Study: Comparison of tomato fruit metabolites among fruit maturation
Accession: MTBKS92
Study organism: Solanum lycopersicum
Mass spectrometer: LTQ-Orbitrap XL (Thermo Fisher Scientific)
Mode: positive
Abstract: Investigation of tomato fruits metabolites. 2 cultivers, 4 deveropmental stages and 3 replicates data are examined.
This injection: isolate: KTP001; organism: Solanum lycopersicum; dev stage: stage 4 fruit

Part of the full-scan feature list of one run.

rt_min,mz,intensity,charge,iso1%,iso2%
21.98,190.092,4.0e4,-,-,-
22.00,327.101,1.1e5,-,-,-
22.00,578.108,6.7e4,-,-,-
22.00,578.144,6.6e4,-,-,-
22.00,190.059,5.4e4,-,-,-
22.00,190.050,5.1e4,-,-,-
22.00,190.067,4.9e4,-,-,-
22.00,190.045,4.8e4,-,-,-
22.00,198.500,4.1e4,-,-,-
22.02,319.489,9.2e4,3,49,-
22.02,327.085,8.1e4,-,-,-
22.02,578.184,5.1e4,-,-,-
22.02,918.590,5.0e4,-,-,-
22.02,471.249,4.7e4,-,-,-
22.02,578.210,4.5e4,-,-,-
22.04,810.917,1.7e5,1,18,-
22.04,578.154,5.8e4,-,-,-
22.06,918.473,1.8e5,-,-,-
22.06,273.076,1.0e5,-,-,-
22.06,235.184,5.9e4,-,-,-
22.06,309.097,5.2e4,-,-,-
22.06,1102.699,4.3e4,-,-,-
22.06,919.444,4.2e4,-,-,-
22.06,491.155,4.1e4,-,-,-
22.08,199.303,7.2e4,-,-,-
22.08,607.265,6.7e4,-,-,-
22.08,235.176,4.8e4,-,-,-
22.10,578.063,6.5e4,-,-,-
22.10,578.122,5.4e4,-,-,-
22.10,577.998,5.1e4,-,-,-
22.10,578.045,4.7e4,-,-,-
22.13,521.223,1.0e5,1,21,-
22.13,327.105,7.2e4,-,-,-
22.15,237.148,4.3e4,-,-,-
22.17,255.159,9.5e4,-,-,-
22.17,273.170,8.0e4,-,-,-
22.17,538.249,5.6e4,-,-,-
22.17,503.212,5.2e4,-,-,-
22.17,578.258,4.1e4,-,-,-
22.22,284.128,8.5e4,-,-,-
22.22,578.087,4.4e4,-,-,-
22.27,435.128,2.5e5,1,24,-
22.30,610.395,2.8e5,1,35,8
22.30,510.254,1.3e5,1,20,-
22.30,295.102,9.9e4,1,19,-
22.30,542.288,8.3e4,2,91,-
22.30,448.342,7.0e4,-,-,-
22.30,457.155,5.3e4,-,-,-
22.33,171.149,3.9e5,-,-,-
22.33,578.458,4.8e4,-,-,-
22.33,578.508,4.2e4,-,-,-
22.38,679.297,1.9e5,1,35,-
22.38,781.329,6.9e4,1,57,-
22.44,888.495,9.0e4,1,59,-
22.44,199.305,5.6e4,-,-,-
22.50,551.139,4.8e5,1,27,4
22.56,327.093,5.7e4,-,-,-
22.59,235.176,4.7e4,-,-,-
22.68,726.318,1.0e5,1,38,-
22.68,479.249,7.3e4,1,19,-
22.68,578.081,4.8e4,-,-,-
22.71,556.260,1.2e5,1,25,-
22.71,199.308,6.8e4,-,-,-
22.71,492.207,5.3e4,-,-,-
22.71,359.170,5.3e4,-,-,-
22.71,409.149,5.2e4,1,27,-
22.71,235.176,5.2e4,-,-,-
22.74,177.164,5.6e4,-,-,-
22.79,578.022,4.3e4,-,-,-
22.82,289.071,7.8e4,1,17,-
22.82,199.310,5.2e4,-,-,-
22.82,237.148,4.7e4,-,-,-
22.82,462.270,4.2e4,-,-,-
22.88,199.311,6.7e4,-,-,-
22.88,578.302,4.4e4,-,-,-
22.88,578.226,4.4e4,-,-,-
22.88,143.107,4.1e4,-,-,-
22.97,235.184,5.4e4,-,-,-
23.00,652.406,2.8e5,1,44,9
23.00,295.102,9.3e4,-,-,-
23.00,325.113,4.6e4,-,-,-
23.03,563.294,7.6e4,2,45,-
23.03,520.239,6.0e4,-,-,-
23.03,490.353,4.9e4,-,-,-
23.06,1108.554,8.1e4,1,63,-
23.08,578.266,5.9e4,-,-,-
23.14,578.056,6.4e4,-,-,-
23.14,327.079,5.3e4,-,-,-
23.14,679.261,4.9e4,1,40,-
23.16,334.222,5.3e4,-,-,-
23.19,199.304,6.2e4,-,-,-
23.19,247.118,4.0e4,-,-,-
23.22,314.139,2.8e5,1,18,-
23.22,446.202,7.7e4,-,-,-
23.22,327.088,6.4e4,-,-,-
23.25,466.265,1.6e5,1,21,-
23.25,693.277,1.2e5,1,40,-
23.25,659.271,4.4e4,1,49,-
23.28,327.095,6.1e4,-,-,-
23.37,341.159,9.4e4,1,23,-
